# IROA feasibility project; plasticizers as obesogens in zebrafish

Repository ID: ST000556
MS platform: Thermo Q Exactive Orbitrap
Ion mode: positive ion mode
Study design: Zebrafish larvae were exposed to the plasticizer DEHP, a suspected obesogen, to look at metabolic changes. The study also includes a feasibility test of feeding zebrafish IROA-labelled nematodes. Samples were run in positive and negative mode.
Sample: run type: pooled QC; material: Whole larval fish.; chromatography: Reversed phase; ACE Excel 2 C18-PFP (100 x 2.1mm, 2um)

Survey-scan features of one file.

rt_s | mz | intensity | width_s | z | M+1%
377 | 177.957 | 8.0e4 | 77 | - | -
377 | 202.179 | 7.4e4 | 8 | - | -
377 | 156.138 | 5.9e4 | 3 | - | -
377 | 91.542 | 3.7e4 | 4 | - | -
377 | 155.986 | 3.5e4 | 6 | - | -
378 | 75.055 | 6.1e4 | 57 | - | -
378 | 108.518 | 6.1e4 | 5 | - | -
378 | 90.506 | 4.6e4 | 2 | - | -
378 | 111.541 | 4.6e4 | 4 | - | -
378 | 99.557 | 3.8e4 | 6 | - | -
378 | 129.066 | 9.2e4 | 57 | - | -
378 | 77.999 | 6.7e4 | 1 | - | -
379 | 103.131 | 5.2e4 | 12 | - | -
380 | 83.037 | 7.3e4 | 3 | - | -
380 | 173.078 | 4.7e4 | 7 | - | -
381 | 119.001 | 9.2e4 | 77 | - | -
381 | 91.524 | 8.8e4 | 47 | - | -
381 | 131.974 | 8.1e4 | 66 | - | -
382 | 90.521 | 9.4e4 | 4 | - | -
383 | 126.027 | 3.8e4 | 9 | - | -
383 | 255.071 | 6.8e4 | 2 | - | -
383 | 133.032 | 5.7e4 | 2 | - | -
384 | 77.999 | 6.8e4 | 4 | - | -
384 | 133.097 | 3.7e4 | 53 | - | -
385 | 90.548 | 7.9e4 | 35 | - | -
385 | 110.522 | 4.8e4 | 7 | - | -
385 | 70.514 | 4.2e4 | 8 | - | -
386 | 83.022 | 5.0e4 | 5 | - | -
387 | 83.536 | 1.0e5 | 15 | - | -
388 | 123.527 | 1.4e5 | 2 | - | -
388 | 205.029 | 1.3e5 | 2 | 1 | 10
388 | 184.100 | 8.3e4 | 2 | - | -
388 | 146.981 | 4.5e4 | 58 | - | -
388 | 128.950 | 3.4e4 | 35 | - | -
388 | 212.132 | 1.6e5 | 2 | 1 | 13
388 | 121.024 | 7.8e4 | 2 | - | -
388 | 132.533 | 4.3e4 | 2 | - | -
390 | 83.037 | 8.4e4 | 17 | - | -
390 | 70.514 | 4.0e4 | 1 | - | -
390 | 90.521 | 7.6e4 | 3 | - | -
390 | 370.245 | 6.0e4 | 5 | 1 | 24
391 | 185.627 | 2.9e5 | 5 | 2 | 19
391 | 165.113 | 5.7e4 | 6 | 2 | 13
391 | 110.522 | 5.0e4 | 6 | - | -
391 | 212.110 | 3.8e4 | 2 | - | -
391 | 219.125 | 7.9e4 | 3 | - | -
391 | 157.083 | 2.4e5 | 7 | 1 | 6
391 | 123.080 | 1.5e5 | 10 | - | -
393 | 96.526 | 4.9e4 | 34 | - | -
393 | 110.522 | 4.9e4 | 3 | - | -
394 | 97.991 | 7.2e4 | 51 | - | -
394 | 77.999 | 8.2e4 | 5 | - | -
395 | 140.107 | 1.2e5 | 8 | - | -
396 | 110.522 | 5.8e4 | 4 | - | -
397 | 77.999 | 7.1e4 | 6 | - | -
397 | 83.536 | 1.1e5 | 7 | - | -
397 | 119.049 | 4.3e4 | 2 | - | -
397 | 139.073 | 9.0e4 | 3 | - | -
397 | 99.080 | 4.7e4 | 3 | - | -
398 | 124.087 | 1.5e5 | 91 | - | -
398 | 90.503 | 7.9e4 | 10 | - | -
398 | 126.505 | 6.1e4 | 2 | - | -
398 | 70.514 | 4.2e4 | 8 | - | -
398 | 90.967 | 1.9e5 | 3 | - | -
398 | 108.978 | 1.3e5 | 2 | - | -
398 | 85.076 | 1.2e5 | 57 | - | -
398 | 238.971 | 6.4e4 | 3 | - | -
398 | 87.092 | 6.3e4 | 56 | - | -
399 | 216.099 | 3.8e4 | 10 | - | -
399 | 217.104 | 2.3e5 | 2 | 1 | 8
399 | 195.122 | 2.6e5 | 4 | 1 | 6
400 | 83.037 | 6.6e4 | 2 | - | -
400 | 232.128 | 1.7e5 | 2 | - | -
400 | 90.550 | 7.3e4 | 2 | - | -
400 | 166.122 | 6.3e4 | 12 | - | -
400 | 224.110 | 5.9e4 | 2 | - | -
400 | 100.076 | 4.5e4 | 34 | - | -
400 | 90.503 | 7.9e4 | 7 | - | -
401 | 83.536 | 9.7e4 | 7 | - | -
401 | 220.099 | 1.8e5 | 2 | 1 | 9
401 | 242.081 | 1.0e5 | 2 | 1 | 10
401 | 90.521 | 8.2e4 | 2 | - | -
402 | 122.547 | 1.7e5 | 2 | - | -
402 | 115.075 | 6.2e4 | 3 | - | -
402 | 70.514 | 4.7e4 | 5 | - | -
402 | 90.549 | 8.9e4 | 20 | - | -
402 | 124.037 | 5.4e4 | 36 | - | -
403 | 176.972 | 1.6e5 | 258 | - | -
403 | 266.104 | 2.2e5 | 2 | 1 | 10
403 | 147.030 | 4.2e4 | 50 | - | -
404 | 230.082 | 2.2e5 | 2 | 1 | 12
404 | 208.099 | 1.1e5 | 2 | 1 | 13
404 | 90.521 | 8.4e4 | 2 | - | -
404 | 77.999 | 7.1e4 | 5 | - | -
404 | 73.532 | 4.9e4 | 36 | - | -
405 | 234.123 | 1.0e5 | 5 | 1 | 14
405 | 186.185 | 4.3e4 | 2 | - | -
405 | 111.092 | 3.7e4 | 49 | - | -
406 | 97.515 | 1.4e5 | 97 | - | -
406 | 83.536 | 9.2e4 | 3 | - | -
